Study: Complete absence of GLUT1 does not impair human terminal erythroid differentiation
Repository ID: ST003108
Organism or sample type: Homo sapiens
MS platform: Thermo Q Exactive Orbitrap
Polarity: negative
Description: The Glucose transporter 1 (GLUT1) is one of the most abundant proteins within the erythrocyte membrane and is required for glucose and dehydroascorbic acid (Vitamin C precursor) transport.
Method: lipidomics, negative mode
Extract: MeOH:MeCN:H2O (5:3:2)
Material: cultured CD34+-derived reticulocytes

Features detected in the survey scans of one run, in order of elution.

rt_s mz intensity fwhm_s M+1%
46 184.108 1.2e4 5 -
46 280.166 1.2e4 8 -
46 165.085 1.1e4 8 -
46 159.076 1.0e4 6 -
46 194.093 3.6e4 46 -
46 301.121 1.9e4 4 -
46 155.107 1.9e4 62 -
46 237.135 1.6e4 15 -
46 893.155 1.2e4 6 -
46 177.967 9.5e3 3 -
47 137.071 1.1e5 72 -
47 195.077 1.4e4 28 -
47 299.026 1.1e4 6 -
47 162.019 1.1e4 7 -
47 238.870 1.0e4 6 -
47 817.156 1.0e4 3 -
47 174.954 9.9e3 7 -
47 132.922 9.8e3 4 -
47 236.140 4.4e4 72 -
47 243.135 1.1e4 18 -
47 158.071 9.9e3 3 -
47 148.050 3.9e4 52 -
47 295.228 1.3e4 12 -
47 244.120 1.0e4 9 -
48 224.104 1.0e4 10 -
48 160.051 1.3e4 17 -
48 281.176 8.6e3 2 -
49 231.175 1.0e5 5 17
49 127.086 8.5e4 54 -
49 144.065 3.3e4 66 -
49 154.097 2.5e4 53 -
49 168.113 2.0e4 48 -
49 144.056 1.8e4 46 -
49 247.120 1.6e4 25 -
49 174.933 1.4e4 28 -
49 1175.180 1.3e4 18 -
49 294.180 1.3e4 4 -
49 134.071 1.2e4 17 -
49 190.855 1.2e4 19 -
49 145.076 1.0e4 7 -
49 146.071 2.8e4 48 -
49 257.151 2.1e4 64 -
49 227.140 1.7e4 62 -
49 238.119 1.5e4 25 -
49 218.093 1.4e4 19 -
49 314.078 1.1e4 2 -
49 243.160 1.0e4 7 -
49 191.107 9.5e3 3 -
49 235.145 9.2e3 4 -
50 151.087 5.8e4 74 -
50 207.125 1.3e4 19 -
50 210.113 1.3e4 22 -
50 206.129 1.2e4 21 -
50 214.098 9.9e3 4 -
50 150.066 1.2e5 63 -
50 163.087 6.6e4 71 -
50 250.156 2.3e4 54 -
50 250.120 2.3e4 60 -
50 192.077 2.1e4 46 -
50 140.082 1.9e4 52 -
50 168.066 1.6e4 62 -
50 166.061 1.6e4 35 -
50 263.151 1.5e4 32 -
50 876.146 1.2e4 17 -
50 214.144 1.1e4 8 -
50 240.135 1.1e4 4 -
50 216.992 9.0e3 7 -
50 178.098 1.5e5 55 -
50 155.081 4.4e4 74 -
50 204.114 3.4e4 63 -
50 220.109 3.0e4 51 -
50 147.067 1.7e4 33 -
50 175.062 1.3e4 21 -
50 184.108 1.1e4 7 -
50 224.129 9.7e3 3 -
51 237.973 1.4e4 4 -
51 239.129 1.4e4 11 -
51 154.106 1.1e4 14 -
51 327.181 2.5e4 4 -
51 271.191 1.2e4 3 -
52 164.082 9.8e4 57 -
52 183.077 2.5e4 52 -
52 219.113 1.5e4 25 -
52 160.097 1.2e4 7 -
52 252.074 1.0e4 7 -
52 125.071 6.2e4 54 -
52 191.082 2.3e4 58 -
52 175.087 1.8e4 63 -
52 178.061 1.5e4 32 -
52 297.171 1.2e4 6 -
52 141.055 1.1e4 8 -
52 156.056 9.8e3 5 -
52 159.055 1.2e4 7 -
52 200.129 1.1e4 3 -
52 202.939 1.0e4 9 -
53 251.165 1.9e4 5 -
53 263.165 1.4e4 8 -
53 1115.213 1.1e4 3 -
53 237.071 9.7e3 4 -
53 138.066 1.8e4 47 -
53 132.922 1.2e4 2 -
54 224.140 2.8e4 55 -
54 131.035 2.2e4 43 -
54 223.108 1.7e4 61 -
54 295.155 1.6e4 5 -
54 266.151 1.5e4 33 -
54 216.114 1.3e4 11 -
54 187.009 1.2e4 21 -
54 286.166 1.1e4 9 -
54 238.870 1.0e4 6 -
54 296.161 9.7e3 2 -
54 167.107 1.7e4 11 -
54 209.154 1.5e4 4 -
54 233.104 1.3e4 21 -
54 215.165 1.2e4 6 -
54 145.076 9.7e3 5 -
54 170.093 1.3e4 21 -
55 130.086 9.1e3 5 -
56 237.101 1.4e4 5 -
56 214.048 1.0e4 4 -
56 159.076 1.0e4 4 -
56 177.967 1.2e4 9 -
56 237.104 1.6e4 5 -
56 141.021 1.1e4 3 -
56 168.002 1.0e4 4 -
56 288.182 9.3e3 4 -
57 249.113 2.4e4 4 -
57 375.158 2.1e4 4 -
57 216.848 1.7e4 27 -
57 339.181 1.1e5 5 21
57 242.005 1.2e4 3 -
57 244.120 9.5e3 3 -
58 245.150 1.3e4 25 -
58 214.846 3.5e4 28 -
59 153.102 1.2e5 72 -
59 217.086 1.2e5 5 -
59 165.066 4.6e4 66 -
59 212.104 4.0e4 71 -
59 211.850 3.6e4 28 -
59 310.174 3.1e4 5 -
59 165.102 2.5e4 107 -
59 131.060 2.3e4 40 -
59 209.093 2.1e4 68 -
59 226.119 1.8e4 30 -
59 173.092 1.7e4 23 -
59 202.108 1.7e4 57 -
59 249.135 1.6e4 37 -
59 225.160 1.5e4 57 -
59 201.077 1.2e4 25 -
59 249.186 5.6e4 5 -
59 351.134 5.1e4 5 -
59 241.144 4.0e4 4 -
59 184.858 3.8e4 30 -
59 193.159 3.4e4 4 -
59 150.888 2.9e4 24 -
59 239.140 2.1e4 64 -
59 271.228 1.5e4 60 -
59 1028.159 1.5e4 31 -
59 241.119 1.2e4 27 -
59 451.165 1.2e4 2 -
59 132.922 1.1e4 3 -
60 391.153 1.5e5 4 20
60 329.152 1.1e5 4 30
60 179.859 9.5e4 30 -
60 182.856 8.8e4 29 -
60 185.554 5.2e4 4 -
60 378.153 4.4e4 4 -
60 197.154 4.3e4 7 -
60 457.182 2.3e4 4 -
60 177.091 2.2e4 6 -
60 587.360 2.1e4 2 -
60 410.114 1.8e4 3 -
60 192.856 1.3e4 2 -
60 212.845 1.3e4 15 -
60 192.114 8.6e4 5 -
60 393.101 8.2e4 4 26
60 356.171 7.8e4 4 -
60 291.160 5.5e4 4 -
60 223.145 3.2e4 56 -
60 218.094 2.6e4 5 -
60 1117.211 1.4e4 12 -
60 1115.210 1.2e4 4 -
60 209.849 6.2e4 30 -
60 744.140 2.4e4 63 -
60 198.113 2.4e4 65 -
60 293.699 1.9e4 4 -
60 1177.178 1.9e4 34 -
60 353.131 1.9e4 3 -
60 153.091 1.4e4 9 -
60 198.124 1.2e4 5 -
61 181.856 3.7e4 30 -
61 367.108 1.7e4 3 -
61 198.856 1.5e4 5 -
61 338.043 1.5e4 7 -
61 412.074 1.5e4 2 -
61 143.045 1.3e5 69 -
61 181.097 7.3e4 68 -
61 197.129 3.4e4 106 -
61 186.113 2.4e4 64 -
61 270.146 1.8e4 60 -
61 245.106 1.7e4 6 -
61 260.140 1.7e4 8 -
61 145.051 1.6e4 7 -
61 594.123 1.5e4 46 -
61 267.171 1.4e4 58 -
61 357.050 1.4e4 5 -
62 210.848 6.5e4 30 -
62 240.090 2.4e4 10 -
62 246.125 1.5e4 46 -
62 353.032 1.3e4 4 -
62 196.854 3.1e4 15 -
62 193.854 2.3e4 14 -
62 157.061 1.6e4 60 -
62 565.047 1.4e4 7 -
62 561.907 1.1e4 3 -
63 176.858 1.2e5 30 -
63 143.070 9.0e4 69 -
63 206.850 5.7e4 30 -
63 179.856 4.5e4 26 -
63 342.044 1.8e4 10 -
63 284.162 1.6e4 60 -
63 354.030 1.6e4 4 -
63 177.859 1.6e5 31 -
63 174.860 1.6e5 30 -
63 178.858 1.6e5 30 -
63 155.865 1.5e5 7 -
63 182.861 1.1e5 30 -
63 212.849 9.5e4 30 -
63 295.050 8.3e4 8 -
63 180.855 5.5e4 30 -
63 208.848 5.2e4 30 -
63 606.075 4.6e4 8 -
63 132.899 3.9e4 23 -
63 137.891 3.7e4 20 -
63 167.833 3.6e4 6 -
63 540.054 3.3e4 8 -
63 157.862 2.3e4 6 -
63 132.867 2.2e4 41 -
63 144.865 2.1e4 7 -
63 190.855 1.9e4 5 -
63 305.069 1.9e4 8 -
63 237.471 1.8e4 3 -
63 146.024 1.8e4 111 -
63 200.903 1.7e4 8 -
63 213.847 1.7e4 23 -
63 146.862 1.6e4 5 -
63 252.074 1.6e4 7 -
63 337.017 1.6e4 9 -
63 171.005 1.5e4 9 -
63 195.855 1.3e4 7 -
63 264.135 1.3e4 2 -
63 132.029 1.2e4 4 -
63 345.651 1.1e4 3 -
63 141.021 1.1e4 2 -
63 214.108 9.9e3 15 -
63 165.836 1.2e5 7 -
63 163.839 1.1e5 7 -
63 135.894 1.0e5 23 -
63 211.075 8.7e4 6 -
63 322.069 6.5e4 7 -
63 214.851 4.0e4 30 -
63 170.832 3.7e4 14 -
63 237.081 3.5e4 8 -
63 154.868 2.4e4 8 -
63 194.853 2.4e4 10 -
63 328.059 2.4e4 7 -
63 156.865 2.0e4 4 -
63 236.709 1.8e4 3 -
63 313.021 1.5e4 4 -
63 193.065 1.5e4 2 -
63 475.190 1.5e4 2 -
63 401.097 1.5e4 5 -
63 272.089 1.3e4 2 -
63 237.075 1.1e4 2 -
63 160.051 9.8e3 3 -
64 354.061 6.1e4 6 -
64 237.079 4.0e4 8 -
64 662.102 3.7e4 8 -
64 190.859 3.2e4 9 -
64 209.118 2.8e4 7 -
64 168.835 2.5e4 13 -
64 209.059 2.2e4 11 -
64 237.071 2.2e4 5 -
64 172.829 2.0e4 14 -
64 214.048 1.8e4 5 -
64 218.103 1.6e4 3 -
64 237.135 1.3e4 7 -
64 184.985 1.2e4 12 -
64 191.049 1.1e4 2 -
64 252.135 9.7e3 21 -
65 289.167 1.3e4 6 -
65 249.055 1.0e4 7 -
65 165.018 1.0e4 10 -
65 195.138 1.2e5 4 12
65 239.129 9.1e4 4 -
65 654.110 4.1e4 3 32
65 226.181 2.2e4 3 -
65 286.203 1.6e4 4 -
65 253.156 1.4e4 24 -
65 263.151 1.3e4 15 -
65 266.151 1.2e4 20 -
65 238.119 1.2e4 16 -
66 201.149 1.2e4 19 -
66 201.077 9.7e3 4 -
66 240.871 1.4e4 27 -
66 241.155 1.4e4 24 -
67 526.223 3.0e4 3 -
67 251.165 1.1e4 4 -
67 244.155 1.0e4 2 -
67 257.140 9.7e3 4 -
67 128.070 9.1e3 10 -
67 301.121 5.2e4 4 -
67 132.044 1.3e4 8 -
67 198.124 1.1e4 5 -
67 134.071 9.8e3 10 -
67 255.160 8.4e3 3 -
68 417.228 4.6e4 3 -
68 207.138 1.2e4 4 -
68 307.155 1.1e4 2 -
68 265.156 9.3e3 3 -
68 362.970 1.5e5 4 9
68 162.939 3.5e4 21 -
68 296.978 3.3e4 3 -
68 242.139 1.1e4 6 -
68 195.077 1.0e4 5 -
68 183.066 9.0e3 2 -
68 175.133 9.4e3 3 -
68 206.129 8.7e3 7 -
69 308.162 1.1e4 6 -
69 264.135 1.1e4 21 -
69 1178.176 9.9e3 3 -
69 1159.167 9.1e3 3 -
69 407.280 1.4e5 3 28
70 227.108 2.3e4 4 -
70 156.102 1.7e4 61 -
70 179.101 1.2e4 6 -
70 216.114 8.9e3 2 -
70 145.076 9.7e3 4 -
70 501.304 8.8e3 7 -
70 1227.338 3.6e4 2 70
70 614.173 2.4e4 3 -
70 237.973 1.4e4 7 -
70 669.401 1.4e4 2 -
70 695.168 1.3e4 2 -
70 238.870 1.2e4 18 -
70 160.097 1.2e4 19 -
70 154.106 1.0e4 4 -
70 167.118 8.8e3 18 -
71 267.114 3.8e4 3 -
71 569.172 3.1e4 3 -
71 138.074 7.9e3 3 -
71 216.994 1.0e4 4 -
71 202.939 9.0e3 4 -
71 235.145 8.8e3 2 -
71 255.160 8.8e3 2 -
71 244.155 8.3e3 3 -
71 227.989 8.1e3 4 -
71 234.963 8.0e3 4 -
72 1176.180 1.5e4 56 -
72 219.113 1.4e4 27 -
72 249.136 1.2e4 11 -
72 818.159 9.2e3 4 -
72 211.097 9.1e3 10 -
72 301.166 8.5e3 6 -
72 142.924 8.3e3 4 -
72 257.140 8.1e3 2 -
72 242.184 7.7e3 6 -
72 894.157 1.1e4 20 -
72 174.001 8.6e3 3 -
72 255.219 8.5e3 16 -
72 201.015 8.5e3 15 -
72 241.119 1.1e4 9 -
73 969.190 1.1e4 12 -
73 145.051 1.0e4 5 -
73 179.101 9.0e3 4 -
73 219.175 3.1e4 3 -
73 235.969 2.6e4 6 -
73 1177.179 1.7e4 25 -
73 237.973 1.1e4 6 -
73 1158.168 1.0e4 9 -
73 260.140 1.0e4 9 -
73 251.140 9.5e3 6 -
74 263.165 8.6e4 4 18
74 176.092 8.0e3 5 -
74 143.990 1.7e4 24 -
74 188.092 9.3e3 2 -
74 203.999 8.3e3 3 -
75 371.066 1.5e4 50 -
75 213.055 1.3e4 2 -
75 234.158 1.0e4 9 -
75 197.081 8.9e3 3 -
75 247.120 8.9e3 4 -
75 255.171 9.4e3 4 -
75 409.223 2.0e4 3 -
75 283.192 1.9e4 19 -
75 192.856 8.4e3 3 -
75 130.086 8.1e3 12 -
76 267.114 5.6e4 3 -
76 291.070 1.6e4 2 -
76 237.149 9.5e3 3 -
